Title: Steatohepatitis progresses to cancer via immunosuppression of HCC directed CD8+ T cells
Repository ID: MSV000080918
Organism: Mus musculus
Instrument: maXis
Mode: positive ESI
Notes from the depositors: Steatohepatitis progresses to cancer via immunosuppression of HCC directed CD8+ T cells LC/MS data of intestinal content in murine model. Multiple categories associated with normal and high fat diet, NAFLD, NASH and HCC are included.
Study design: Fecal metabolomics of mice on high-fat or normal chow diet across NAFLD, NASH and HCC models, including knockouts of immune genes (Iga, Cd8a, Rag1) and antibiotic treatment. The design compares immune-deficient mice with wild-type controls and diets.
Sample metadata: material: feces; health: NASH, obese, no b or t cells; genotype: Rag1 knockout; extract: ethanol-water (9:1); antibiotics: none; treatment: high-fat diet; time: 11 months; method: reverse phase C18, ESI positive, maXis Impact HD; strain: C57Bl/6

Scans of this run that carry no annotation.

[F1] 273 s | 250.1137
<pre>
ion 134.045: 95
ion 141.074: 44
ion 163.112: 42
ion 182.052: 999
ion 183.053: 59
ion 203.146: 208
ion 204.150: 44
ion 219.126: 41
ion 231.139: 65
ion 250.115: 993
</pre>

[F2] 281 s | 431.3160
<pre>
ion 109.099: 642
ion 123.118: 473
ion 159.116: 535
ion 173.135: 732
ion 242.123: 500
ion 255.209: 553
ion 287.195: 535
ion 293.218: 999
ion 333.201: 544
ion 335.223: 634
ion 337.246: 464
ion 349.202: 517
ion 395.300: 910
ion 413.311: 714
ion 414.241: 669
ion 415.315: 821
ion 429.259: 651
ion 429.312: 714
</pre>

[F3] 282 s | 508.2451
<pre>
ion 180.103: 157
ion 303.178: 127
ion 315.173: 280
ion 355.265: 212
ion 372.275: 135
ion 390.268: 100
ion 411.252: 974
ion 412.254: 315
ion 425.307: 114
ion 429.259: 443
ion 430.274: 118
ion 463.264: 102
ion 475.244: 104
ion 505.242: 264
ion 505.307: 120
ion 506.227: 247
ion 506.259: 192
ion 508.243: 999
</pre>

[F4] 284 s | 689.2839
<pre>
ion 86.096: 78
ion 180.103: 826
ion 285.119: 50
ion 297.123: 86
ion 299.139: 999
ion 300.144: 248
ion 303.170: 227
ion 349.152: 48
ion 379.092: 88
ion 397.106: 270
ion 398.110: 50
ion 464.207: 60
ion 589.303: 264
ion 590.301: 139
ion 591.316: 525
ion 592.319: 133
ion 687.258: 72
ion 689.281: 52
</pre>

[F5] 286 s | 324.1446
<pre>
ion 121.091: 120
ion 124.078: 359
ion 135.103: 120
ion 180.103: 999
ion 192.035: 243
ion 199.242: 112
ion 210.045: 140
ion 214.076: 85
ion 220.029: 232
ion 228.054: 107
ion 230.075: 85
ion 238.044: 280
ion 239.044: 99
ion 251.150: 96
ion 256.051: 497
ion 263.199: 114
ion 303.171: 283
ion 304.171: 120
</pre>

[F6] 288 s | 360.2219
<pre>
ion 109.099: 96
ion 119.087: 110
ion 159.118: 131
ion 201.171: 121
ion 211.151: 189
ion 229.160: 98
ion 237.186: 137
ion 247.169: 261
ion 265.181: 91
ion 279.237: 112
ion 283.197: 131
ion 297.190: 77
ion 325.190: 77
ion 343.195: 491
ion 344.199: 157
ion 358.215: 83
ion 358.366: 135
ion 360.223: 999
</pre>

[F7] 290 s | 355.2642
<pre>
ion 121.101: 56
ion 131.090: 74
ion 133.102: 38
ion 135.117: 67
ion 145.105: 52
ion 147.115: 48
ion 159.119: 130
ion 161.133: 97
ion 171.123: 43
ion 181.123: 40
ion 185.136: 43
ion 199.148: 51
ion 213.165: 54
ion 219.143: 44
ion 229.204: 38
ion 353.193: 100
ion 353.235: 137
ion 355.267: 999
</pre>

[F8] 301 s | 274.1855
<pre>
ion 130.075: 120
ion 137.137: 120
ion 161.119: 88
ion 161.135: 93
ion 169.063: 85
ion 182.115: 88
ion 194.155: 85
ion 199.013: 120
ion 205.103: 144
ion 223.116: 398
ion 229.124: 85
ion 232.124: 332
ion 241.128: 293
ion 250.137: 999
ion 257.156: 457
ion 259.140: 452
ion 262.143: 142
ion 274.189: 137
</pre>

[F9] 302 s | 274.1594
<pre>
ion 121.101: 192
ion 131.087: 129
ion 200.099: 129
ion 211.115: 137
ion 214.113: 200
ion 217.155: 153
ion 223.114: 168
ion 228.855: 129
ion 232.124: 274
ion 241.132: 243
ion 241.161: 212
ion 241.252: 137
ion 250.134: 999
ion 253.149: 149
ion 257.158: 548
ion 259.139: 294
ion 268.141: 400
ion 272.166: 204
</pre>

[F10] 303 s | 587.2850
<pre>
ion 295.125: 81
ion 297.125: 150
ion 331.175: 140
ion 343.166: 164
ion 344.173: 267
ion 345.182: 93
ion 346.194: 119
ion 390.185: 159
ion 403.190: 126
ion 404.197: 173
ion 419.206: 86
ion 462.201: 479
ion 463.208: 703
ion 464.219: 530
ion 465.222: 129
ion 466.231: 166
ion 585.245: 148
ion 587.285: 999
</pre>

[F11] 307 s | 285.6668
<pre>
ion 159.118: 127
ion 184.098: 104
ion 196.092: 156
ion 206.114: 280
ion 215.122: 703
ion 221.070: 125
ion 224.126: 944
ion 225.089: 114
ion 225.130: 169
ion 233.132: 690
ion 242.137: 316
ion 251.146: 578
ion 252.149: 111
ion 260.148: 999
ion 263.151: 133
ion 269.109: 122
ion 269.152: 174
ion 272.158: 573
</pre>

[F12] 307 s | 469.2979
<pre>
ion 355.263: 563
ion 373.273: 180
ion 401.257: 191
ion 410.263: 372
ion 410.762: 186
ion 411.223: 334
ion 419.264: 460
ion 419.767: 255
ion 428.271: 336
ion 429.232: 503
ion 430.236: 172
ion 446.279: 191
ion 447.244: 999
ion 448.247: 186
ion 457.790: 515
ion 458.293: 287
ion 465.253: 776
ion 466.258: 245
</pre>

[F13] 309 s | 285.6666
<pre>
ion 81.070: 135
ion 161.134: 86
ion 171.085: 94
ion 189.047: 135
ion 191.100: 105
ion 206.119: 230
ion 215.122: 488
ion 224.127: 999
ion 233.132: 712
ion 242.138: 614
ion 251.145: 242
ion 260.148: 763
ion 263.154: 271
ion 269.103: 97
ion 271.121: 95
ion 272.158: 418
ion 274.158: 208
ion 283.163: 256
</pre>

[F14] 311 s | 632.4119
<pre>
ion 159.120: 169
ion 180.106: 107
ion 300.140: 134
ion 337.255: 113
ion 355.264: 610
ion 373.282: 329
ion 374.275: 148
ion 411.214: 146
ion 429.226: 138
ion 430.231: 158
ion 447.246: 427
ion 448.243: 191
ion 465.253: 271
ion 466.250: 125
ion 483.267: 158
ion 614.909: 119
ion 630.295: 136
ion 632.415: 999
</pre>

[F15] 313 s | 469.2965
<pre>
ion 355.264: 751
ion 373.274: 410
ion 401.254: 387
ion 410.260: 779
ion 410.759: 401
ion 419.265: 699
ion 419.767: 244
ion 428.271: 439
ion 428.773: 263
ion 429.233: 395
ion 437.276: 287
ion 437.776: 230
ion 446.282: 486
ion 446.778: 235
ion 447.242: 848
ion 457.789: 276
ion 465.253: 999
ion 466.256: 249
</pre>

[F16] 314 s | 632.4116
<pre>
ion 220.097: 171
ion 303.170: 190
ion 337.257: 193
ion 349.144: 333
ion 355.265: 994
ion 356.263: 213
ion 373.275: 946
ion 374.280: 448
ion 411.224: 479
ion 429.239: 481
ion 447.240: 881
ion 448.250: 285
ion 463.234: 213
ion 465.256: 383
ion 466.254: 171
ion 629.332: 201
ion 630.359: 174
ion 632.406: 999
</pre>

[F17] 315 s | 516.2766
<pre>
ion 162.114: 999
ion 163.114: 60
ion 355.262: 54
ion 457.203: 111
ion 458.209: 42
ion 513.305: 60
ion 516.273: 290
</pre>

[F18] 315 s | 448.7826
<pre>
ion 81.070: 297
ion 135.120: 320
ion 145.102: 293
ion 159.115: 342
ion 255.211: 219
ion 353.244: 275
ion 355.262: 865
ion 356.260: 279
ion 373.281: 446
ion 399.218: 256
ion 411.299: 371
ion 413.308: 487
ion 419.263: 245
ion 429.230: 754
ion 429.309: 327
ion 432.312: 230
ion 437.270: 249
ion 447.240: 999
</pre>

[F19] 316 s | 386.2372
<pre>
ion 133.106: 113
ion 135.119: 103
ion 157.100: 90
ion 159.118: 149
ion 185.132: 108
ion 197.134: 119
ion 227.141: 88
ion 245.156: 178
ion 271.168: 81
ion 279.233: 80
ion 297.185: 110
ion 335.201: 81
ion 335.238: 261
ion 353.249: 999
ion 354.251: 214
ion 355.259: 171
ion 369.204: 99
ion 371.258: 559
</pre>

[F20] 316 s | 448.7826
<pre>
ion 121.100: 363
ion 159.117: 288
ion 253.198: 459
ion 271.213: 429
ion 353.242: 308
ion 355.266: 504
ion 373.270: 504
ion 379.295: 353
ion 413.308: 459
ion 428.277: 288
ion 429.232: 454
ion 429.298: 596
ion 431.311: 404
ion 436.770: 272
ion 437.277: 474
ion 446.259: 288
ion 446.283: 288
ion 447.244: 999
</pre>

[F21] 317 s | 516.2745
<pre>
ion 143.034: 169
ion 161.136: 56
ion 162.113: 999
ion 164.124: 41
ion 356.268: 50
ion 457.207: 142
ion 460.281: 52
ion 513.307: 79
ion 516.273: 377
</pre>

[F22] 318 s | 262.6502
<pre>
ion 95.084: 181
ion 157.014: 162
ion 160.068: 186
ion 176.076: 186
ion 200.080: 176
ion 215.101: 230
ion 217.108: 137
ion 220.123: 279
ion 223.117: 264
ion 223.215: 186
ion 226.174: 142
ion 232.101: 176
ion 249.137: 142
ion 250.101: 186
ion 250.133: 838
ion 253.151: 152
ion 253.193: 147
ion 261.134: 999
</pre>

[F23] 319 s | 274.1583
<pre>
ion 131.980: 146
ion 146.008: 129
ion 185.135: 122
ion 189.162: 122
ion 196.106: 129
ion 215.120: 165
ion 216.136: 149
ion 224.125: 999
ion 225.124: 119
ion 233.132: 536
ion 241.088: 129
ion 242.137: 189
ion 244.144: 155
ion 255.155: 199
ion 262.161: 155
ion 262.895: 159
ion 263.158: 496
ion 272.158: 645
</pre>

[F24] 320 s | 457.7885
<pre>
ion 132.103: 197
ion 136.125: 226
ion 175.148: 197
ion 286.182: 201
ion 294.245: 210
ion 344.233: 218
ion 362.233: 999
ion 390.221: 210
ion 398.237: 189
ion 408.228: 399
ion 409.236: 386
ion 410.236: 382
ion 428.245: 238
ion 438.259: 234
ion 445.283: 214
ion 445.768: 193
ion 446.265: 201
ion 456.243: 485
</pre>

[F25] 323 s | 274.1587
<pre>
ion 138.107: 226
ion 173.099: 203
ion 187.054: 192
ion 191.102: 197
ion 209.146: 320
ion 213.098: 221
ion 213.172: 314
ion 215.126: 238
ion 224.121: 302
ion 227.061: 197
ion 242.140: 685
ion 254.909: 285
ion 256.162: 337
ion 257.843: 273
ion 260.147: 372
ion 264.134: 209
ion 271.153: 261
ion 272.159: 999
</pre>

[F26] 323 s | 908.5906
<pre>
ion 321.263: 47
ion 339.271: 86
ion 464.285: 999
ion 465.287: 263
ion 466.284: 101
ion 482.294: 155
ion 500.305: 779
ion 501.306: 201
</pre>

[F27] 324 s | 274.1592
<pre>
ion 81.067: 217
ion 105.077: 246
ion 139.112: 217
ion 155.036: 232
ion 191.143: 239
ion 193.107: 217
ion 205.097: 268
ion 214.110: 217
ion 215.121: 275
ion 223.071: 311
ion 224.125: 999
ion 225.128: 543
ion 233.129: 963
ion 240.142: 275
ion 251.287: 246
ion 255.139: 326
ion 263.155: 883
ion 272.155: 413
</pre>

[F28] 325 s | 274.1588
<pre>
ion 81.069: 175
ion 85.063: 143
ion 105.072: 246
ion 133.102: 152
ion 192.086: 152
ion 217.174: 148
ion 223.106: 363
ion 224.127: 999
ion 233.128: 905
ion 242.143: 157
ion 245.138: 157
ion 254.136: 215
ion 260.135: 157
ion 261.148: 184
ion 263.152: 502
ion 264.135: 318
ion 264.163: 175
ion 272.156: 909
</pre>

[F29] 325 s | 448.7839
<pre>
ion 121.097: 58
ion 355.268: 273
ion 356.269: 96
ion 373.276: 83
ion 374.272: 70
ion 383.230: 54
ion 410.266: 216
ion 410.765: 103
ion 411.218: 134
ion 419.265: 198
ion 428.270: 112
ion 429.227: 180
ion 435.254: 54
ion 437.275: 372
ion 437.775: 233
ion 446.282: 999
ion 446.783: 247
ion 447.242: 741
</pre>

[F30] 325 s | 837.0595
<pre>
ion 355.264: 261
ion 356.268: 75
ion 373.274: 212
ion 374.278: 60
ion 389.270: 60
ion 391.285: 84
ion 407.281: 42
ion 426.324: 190
ion 427.327: 84
ion 429.235: 56
ion 431.278: 999
ion 432.281: 262
ion 447.244: 89
ion 465.255: 42
ion 632.413: 469
ion 632.915: 335
ion 633.418: 154
ion 837.056: 48
</pre>

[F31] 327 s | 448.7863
<pre>
ion 119.086: 141
ion 133.101: 163
ion 159.117: 135
ion 355.266: 367
ion 356.267: 135
ion 410.248: 277
ion 411.218: 181
ion 412.226: 171
ion 419.264: 196
ion 419.767: 308
ion 428.259: 181
ion 428.771: 210
ion 429.229: 440
ion 437.276: 620
ion 437.782: 742
ion 446.281: 999
ion 446.784: 869
ion 447.246: 877
</pre>

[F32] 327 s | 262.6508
<pre>
ion 95.082: 579
ion 121.100: 648
ion 143.053: 666
ion 157.107: 526
ion 169.109: 526
ion 189.050: 438
ion 213.158: 841
ion 215.123: 771
ion 217.955: 596
ion 224.128: 859
ion 232.112: 543
ion 233.132: 894
ion 237.090: 999
ion 243.176: 508
ion 246.183: 456
ion 254.144: 456
ion 260.156: 876
ion 261.131: 964
</pre>

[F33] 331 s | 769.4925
<pre>
ion 137.132: 51
ion 209.152: 42
ion 279.233: 999
ion 280.237: 180
ion 355.264: 237
ion 371.259: 45
ion 373.272: 119
ion 391.289: 70
ion 407.277: 42
</pre>

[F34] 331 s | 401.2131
<pre>
ion 145.065: 180
ion 161.098: 206
ion 179.046: 307
ion 222.187: 592
ion 240.195: 188
ion 262.184: 220
ion 280.172: 483
ion 308.172: 999
ion 309.173: 206
ion 324.166: 245
ion 341.251: 173
ion 367.262: 173
ion 383.196: 328
ion 384.202: 292
ion 387.253: 278
ion 399.211: 220
ion 399.330: 317
ion 401.216: 505
</pre>

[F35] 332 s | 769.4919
<pre>
ion 123.117: 87
ion 223.172: 128
ion 239.151: 107
ion 279.234: 999
ion 280.237: 193
ion 344.189: 243
ion 353.249: 98
ion 355.263: 227
ion 356.269: 97
ion 359.261: 119
ion 373.277: 183
ion 387.259: 108
ion 388.252: 111
ion 391.290: 92
ion 405.261: 232
ion 406.270: 106
ion 407.280: 88
ion 748.435: 92
</pre>

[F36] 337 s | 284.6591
<pre>
ion 169.073: 137
ion 169.109: 117
ion 195.086: 142
ion 202.099: 110
ion 210.115: 101
ion 214.114: 422
ion 215.070: 131
ion 223.119: 995
ion 231.069: 99
ion 232.122: 999
ion 233.133: 401
ion 241.129: 979
ion 250.133: 183
ion 253.139: 156
ion 259.140: 115
ion 262.146: 323
ion 271.150: 442
ion 273.150: 96
</pre>

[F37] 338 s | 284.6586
<pre>
ion 126.021: 97
ion 195.088: 125
ion 195.105: 184
ion 196.099: 100
ion 213.115: 95
ion 214.112: 216
ion 218.129: 99
ion 223.118: 999
ion 224.122: 210
ion 232.124: 935
ion 233.126: 176
ion 234.117: 119
ion 241.130: 656
ion 250.128: 140
ion 253.141: 347
ion 262.147: 195
ion 264.144: 155
ion 271.150: 248
</pre>

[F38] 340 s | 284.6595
<pre>
ion 107.085: 109
ion 143.093: 121
ion 195.104: 136
ion 203.129: 118
ion 213.120: 121
ion 214.115: 610
ion 218.129: 166
ion 223.122: 999
ion 232.126: 477
ion 236.082: 130
ion 241.131: 456
ion 250.139: 160
ion 253.137: 432
ion 261.139: 118
ion 265.251: 154
ion 271.143: 404
ion 273.150: 160
ion 274.166: 148
</pre>

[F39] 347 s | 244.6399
<pre>
ion 81.070: 148
ion 121.101: 137
ion 157.101: 144
ion 159.083: 124
ion 171.974: 144
ion 179.062: 106
ion 182.087: 117
ion 191.101: 117
ion 198.225: 165
ion 210.106: 103
ion 211.120: 124
ion 217.078: 137
ion 224.128: 364
ion 233.131: 999
ion 238.082: 141
ion 242.076: 113
ion 242.135: 903
ion 243.137: 168
</pre>

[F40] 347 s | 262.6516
<pre>
ion 114.971: 120
ion 137.036: 90
ion 137.090: 116
ion 161.073: 103
ion 184.098: 100
ion 197.108: 100
ion 209.056: 106
ion 215.121: 103
ion 219.141: 126
ion 224.128: 531
ion 233.132: 723
ion 235.092: 93
ion 240.054: 133
ion 242.137: 999
ion 244.852: 143
ion 251.147: 113
ion 260.153: 136
ion 261.132: 279
</pre>

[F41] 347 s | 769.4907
<pre>
ion 137.132: 50
ion 147.121: 48
ion 185.135: 70
ion 245.160: 54
ion 261.191: 60
ion 279.233: 490
ion 337.255: 56
ion 353.246: 94
ion 355.265: 992
ion 356.270: 340
ion 357.276: 58
ion 359.185: 129
ion 373.275: 999
ion 374.279: 285
ion 391.289: 180
ion 392.291: 55
ion 407.285: 96
ion 408.287: 56
</pre>

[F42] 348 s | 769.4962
<pre>
ion 151.149: 54
ion 159.124: 42
ion 211.148: 42
ion 213.166: 108
ion 259.173: 41
ion 279.234: 484
ion 280.238: 153
ion 355.265: 899
ion 356.270: 304
ion 357.271: 50
ion 359.184: 42
ion 373.274: 999
ion 374.277: 209
ion 378.232: 60
ion 391.289: 92
ion 407.278: 133
ion 408.270: 42
</pre>

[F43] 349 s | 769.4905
<pre>
ion 279.234: 440
ion 280.238: 140
ion 319.249: 43
ion 355.265: 999
ion 356.269: 208
ion 357.272: 72
ion 373.276: 699
ion 374.279: 195
ion 375.285: 56
ion 391.288: 100
ion 407.285: 105
ion 408.284: 43
ion 751.474: 45
</pre>

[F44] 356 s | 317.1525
<pre>
ion 121.084: 109
ion 124.028: 112
ion 180.103: 999
ion 202.129: 115
ion 217.107: 136
ion 222.044: 148
ion 240.063: 103
ion 242.070: 163
ion 243.152: 145
ion 258.090: 100
ion 263.158: 130
ion 267.126: 109
ion 274.168: 169
ion 281.168: 136
ion 299.063: 103
ion 303.179: 253
ion 306.375: 112
ion 315.161: 106
</pre>

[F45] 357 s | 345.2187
<pre>
ion 146.060: 128
ion 147.054: 48
ion 170.060: 86
ion 172.040: 60
ion 174.078: 69
ion 184.077: 159
ion 187.084: 42
ion 199.086: 74
ion 206.073: 184
ion 207.079: 50
ion 216.065: 78
ion 219.077: 211
ion 220.080: 45
ion 284.204: 213
ion 285.200: 406
ion 286.201: 60
ion 327.212: 41
ion 345.220: 999
</pre>

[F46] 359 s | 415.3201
<pre>
ion 95.089: 171
ion 133.102: 341
ion 135.119: 143
ion 145.101: 320
ion 147.118: 183
ion 161.130: 174
ion 178.129: 158
ion 197.132: 186
ion 213.170: 146
ion 239.178: 217
ion 255.211: 195
ion 335.226: 149
ion 357.281: 999
ion 381.325: 143
ion 395.293: 239
ion 397.307: 518
ion 413.220: 164
ion 413.308: 369
</pre>

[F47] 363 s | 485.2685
<pre>
ion 162.114: 999
ion 325.166: 43
ion 337.197: 42
ion 390.263: 48
ion 426.194: 89
ion 428.298: 71
ion 446.306: 46
ion 482.332: 45
ion 483.332: 52
ion 485.269: 500
</pre>

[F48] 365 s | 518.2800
<pre>
ion 349.154: 96
ion 395.230: 143
ion 413.238: 449
ion 414.243: 141
ion 431.249: 500
ion 432.253: 132
ion 449.264: 475
ion 450.255: 168
ion 467.271: 464
ion 468.279: 90
ion 475.247: 91
ion 477.250: 86
ion 495.268: 999
ion 496.265: 302
ion 497.272: 97
ion 515.366: 87
ion 516.294: 85
ion 518.280: 79
</pre>

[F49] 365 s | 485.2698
<pre>
ion 119.085: 52
ion 159.118: 61
ion 162.113: 999
ion 163.117: 66
ion 177.168: 69
ion 337.207: 78
ion 337.244: 45
ion 388.263: 51
ion 426.197: 236
ion 428.288: 41
ion 429.297: 47
ion 437.185: 43
ion 446.316: 80
ion 447.312: 44
ion 467.262: 44
ion 467.295: 45
ion 483.292: 54
ion 485.270: 446
</pre>

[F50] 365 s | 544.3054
<pre>
ion 162.114: 999
ion 163.115: 106
ion 280.172: 46
ion 341.189: 53
ion 485.230: 204
ion 489.323: 43
ion 541.291: 69
ion 541.349: 62
ion 542.362: 59
ion 544.305: 348
</pre>

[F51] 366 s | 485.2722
<pre>
ion 81.068: 76
ion 159.078: 46
ion 162.092: 58
ion 162.114: 999
ion 324.163: 84
ion 337.202: 61
ion 370.242: 64
ion 390.262: 92
ion 426.193: 169
ion 428.295: 63
ion 429.312: 51
ion 436.273: 47
ion 446.311: 61
ion 465.242: 52
ion 469.310: 50
ion 483.215: 115
ion 483.285: 80
ion 485.267: 415
</pre>

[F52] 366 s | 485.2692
<pre>
ion 99.081: 50
ion 162.114: 999
ion 163.115: 84
ion 193.163: 61
ion 209.134: 55
ion 228.141: 55
ion 337.205: 70
ion 342.171: 56
ion 389.259: 60
ion 426.192: 221
ion 428.297: 109
ion 437.257: 70
ion 446.307: 70
ion 464.314: 52
ion 466.277: 51
ion 482.328: 55
ion 483.280: 92
ion 485.269: 849
</pre>

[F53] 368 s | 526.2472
<pre>
ion 124.119: 91
ion 152.078: 121
ion 154.065: 115
ion 173.097: 109
ion 181.088: 126
ion 182.057: 96
ion 197.082: 999
ion 200.077: 86
ion 235.102: 98
ion 237.107: 105
ion 263.127: 162
ion 264.124: 91
ion 276.126: 98
ion 279.231: 190
ion 453.272: 98
ion 523.284: 186
ion 524.293: 83
ion 526.247: 417
</pre>

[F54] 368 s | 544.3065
<pre>
ion 116.072: 47
ion 152.057: 144
ion 162.113: 999
ion 163.118: 88
ion 197.079: 44
ion 279.239: 55
ion 430.287: 70
ion 485.213: 44
ion 487.228: 46
ion 491.307: 56
ion 498.501: 55
ion 510.168: 50
ion 523.300: 53
ion 526.263: 49
ion 529.269: 53
ion 541.289: 83
ion 542.338: 140
ion 544.306: 397
</pre>

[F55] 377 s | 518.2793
<pre>
ion 159.118: 113
ion 353.246: 211
ion 355.266: 297
ion 371.260: 229
ion 373.272: 171
ion 389.264: 146
ion 391.285: 106
ion 413.236: 231
ion 414.238: 122
ion 431.244: 437
ion 432.253: 247
ion 449.258: 297
ion 467.270: 445
ion 468.271: 114
ion 495.264: 999
ion 496.267: 181
ion 513.276: 145
ion 515.306: 118
</pre>

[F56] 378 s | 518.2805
<pre>
ion 253.198: 138
ion 337.251: 144
ion 353.251: 255
ion 355.269: 266
ion 371.253: 210
ion 373.271: 272
ion 389.266: 234
ion 391.288: 170
ion 395.233: 164
ion 413.238: 682
ion 431.248: 642
ion 432.252: 310
ion 449.259: 438
ion 450.253: 178
ion 467.267: 514
ion 495.265: 999
ion 496.259: 336
ion 515.362: 136
</pre>

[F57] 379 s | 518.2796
<pre>
ion 116.073: 113
ion 131.071: 111
ion 353.252: 293
ion 355.262: 340
ion 373.274: 231
ion 395.238: 111
ion 413.234: 177
ion 414.241: 146
ion 431.250: 344
ion 432.255: 202
ion 449.260: 573
ion 450.259: 226
ion 465.259: 165
ion 467.268: 296
ion 468.271: 118
ion 495.266: 999
ion 496.268: 215
ion 515.339: 162
</pre>

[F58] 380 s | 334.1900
<pre>
ion 92.971: 221
ion 107.088: 245
ion 109.101: 216
ion 110.009: 197
ion 136.061: 283
ion 139.076: 240
ion 163.150: 586
ion 171.123: 221
ion 177.177: 197
ion 189.142: 154
ion 189.167: 226
ion 197.137: 163
ion 211.165: 168
ion 235.140: 159
ion 257.159: 999
ion 295.106: 197
ion 325.694: 173
ion 334.189: 869
</pre>

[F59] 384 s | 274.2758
<pre>
ion 79.051: 402
ion 120.094: 376
ion 129.074: 428
ion 189.059: 376
ion 191.184: 623
ion 199.151: 441
ion 200.065: 428
ion 215.131: 519
ion 224.131: 973
ion 233.129: 389
ion 238.137: 402
ion 245.144: 804
ion 248.135: 428
ion 254.141: 999
ion 256.268: 493
ion 258.134: 428
ion 263.144: 623
ion 265.157: 623
</pre>

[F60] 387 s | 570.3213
<pre>
ion 162.114: 999
ion 163.117: 86
ion 511.252: 124
ion 512.253: 48
ion 570.322: 308
</pre>

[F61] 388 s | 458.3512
<pre>
ion 85.026: 298
ion 123.115: 77
ion 137.080: 77
ion 157.107: 108
ion 158.119: 80
ion 159.122: 87
ion 217.164: 82
ion 224.757: 84
ion 282.283: 80
ion 285.226: 117
ion 352.169: 87
ion 414.269: 124
ion 416.289: 87
ion 438.805: 115
ion 439.210: 91
ion 450.306: 80
ion 450.719: 91
ion 458.349: 999
</pre>

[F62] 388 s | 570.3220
<pre>
ion 162.114: 999
ion 163.115: 62
ion 511.254: 70
ion 570.321: 354
</pre>

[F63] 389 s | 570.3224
<pre>
ion 162.114: 999
ion 163.116: 85
ion 279.239: 41
ion 329.182: 42
ion 511.246: 109
ion 568.294: 54
ion 570.324: 440
</pre>

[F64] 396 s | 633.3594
<pre>
ion 81.074: 35
ion 131.004: 30
ion 131.088: 65
ion 144.103: 30
ion 145.104: 33
ion 160.043: 43
ion 279.166: 33
ion 301.156: 35
ion 375.140: 31
ion 381.281: 32
ion 413.262: 32
ion 416.203: 35
ion 437.192: 35
ion 470.325: 35
ion 472.343: 30
ion 542.485: 31
ion 631.383: 37
ion 633.357: 999
</pre>

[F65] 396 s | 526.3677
<pre>
ion 109.101: 76
ion 121.101: 102
ion 133.100: 67
ion 135.115: 62
ion 142.027: 999
ion 161.130: 83
ion 175.075: 58
ion 197.091: 74
ion 255.215: 87
ion 359.227: 80
ion 385.349: 242
ion 386.355: 148
ion 407.280: 56
ion 461.323: 58
ion 487.377: 72
ion 523.371: 106
ion 524.272: 56
ion 524.359: 202
</pre>

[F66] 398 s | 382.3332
<pre>
ion 81.068: 94
ion 86.059: 87
ion 107.084: 80
ion 109.101: 71
ion 130.055: 146
ion 145.102: 160
ion 165.097: 75
ion 173.137: 181
ion 175.110: 80
ion 193.121: 75
ion 213.044: 133
ion 213.164: 87
ion 279.244: 89
ion 307.150: 101
ion 336.147: 119
ion 365.279: 135
ion 367.300: 181
ion 382.334: 999
</pre>

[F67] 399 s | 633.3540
<pre>
ion 130.050: 73
ion 131.083: 63
ion 155.086: 40
ion 159.119: 68
ion 160.040: 42
ion 169.100: 37
ion 203.115: 41
ion 346.340: 45
ion 353.198: 51
ion 357.094: 36
ion 464.240: 36
ion 480.279: 37
ion 522.249: 37
ion 599.406: 54
ion 630.319: 50
ion 630.391: 64
ion 631.379: 65
ion 633.357: 999
</pre>

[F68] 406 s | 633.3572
<pre>
ion 89.061: 40
ion 91.051: 42
ion 95.091: 33
ion 115.051: 41
ion 130.084: 55
ion 131.086: 60
ion 144.102: 100
ion 149.133: 34
ion 158.082: 42
ion 185.131: 51
ion 219.184: 36
ion 282.288: 34
ion 318.303: 100
ion 357.282: 55
ion 411.257: 59
ion 505.225: 43
ion 631.376: 47
ion 633.358: 999
</pre>

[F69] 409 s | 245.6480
<pre>
ion 83.082: 364
ion 119.086: 364
ion 132.050: 411
ion 135.118: 364
ion 156.071: 306
ion 178.099: 353
ion 179.094: 329
ion 187.094: 564
ion 188.161: 411
ion 190.098: 317
ion 199.067: 317
ion 217.073: 529
ion 220.151: 870
ion 225.133: 952
ion 225.857: 388
ion 229.144: 364
ion 234.138: 999
ion 243.142: 447
</pre>

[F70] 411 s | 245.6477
<pre>
ion 81.068: 177
ion 93.069: 128
ion 107.084: 234
ion 123.038: 155
ion 124.086: 146
ion 130.052: 133
ion 133.102: 128
ion 153.021: 119
ion 176.152: 128
ion 178.095: 141
ion 185.050: 141
ion 197.050: 146
ion 198.110: 155
ion 204.114: 124
ion 225.134: 875
ion 234.141: 999
ion 237.145: 340
ion 243.150: 234
</pre>

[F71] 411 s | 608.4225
<pre>
ion 135.116: 63
ion 247.170: 48
ion 357.281: 817
ion 358.282: 185
ion 394.266: 56
ion 395.230: 85
ion 412.277: 63
ion 413.238: 283
ion 414.239: 81
ion 431.249: 340
ion 432.259: 67
ion 447.242: 92
ion 449.259: 378
ion 450.264: 112
ion 467.269: 153
ion 599.418: 99
ion 599.917: 84
ion 608.422: 999
</pre>

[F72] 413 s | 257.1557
<pre>
ion 81.069: 143
ion 123.036: 82
ion 144.061: 102
ion 146.110: 108
ion 149.134: 119
ion 163.072: 90
ion 178.094: 270
ion 184.096: 234
ion 197.103: 210
ion 217.077: 104
ion 225.135: 997
ion 234.140: 999
ion 237.144: 170
ion 239.098: 80
ion 239.148: 79
ion 243.148: 122
ion 246.149: 319
ion 257.159: 78
</pre>

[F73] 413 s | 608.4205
<pre>
ion 135.118: 55
ion 147.116: 60
ion 161.137: 52
ion 357.281: 797
ion 358.285: 198
ion 395.227: 124
ion 396.240: 59
ion 413.238: 317
ion 414.237: 91
ion 431.247: 467
ion 432.253: 92
ion 449.259: 608
ion 450.263: 212
ion 467.270: 227
ion 468.275: 63
ion 599.418: 94
ion 599.922: 75
ion 608.420: 999
</pre>

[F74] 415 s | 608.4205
<pre>
ion 175.149: 57
ion 235.166: 54
ion 247.169: 55
ion 339.270: 58
ion 357.282: 814
ion 358.282: 230
ion 395.230: 77
ion 413.238: 183
ion 414.240: 55
ion 431.245: 272
ion 432.248: 59
ion 449.257: 390
ion 450.260: 123
ion 467.269: 195
ion 468.272: 83
ion 599.417: 129
ion 599.911: 71
ion 608.422: 999
</pre>
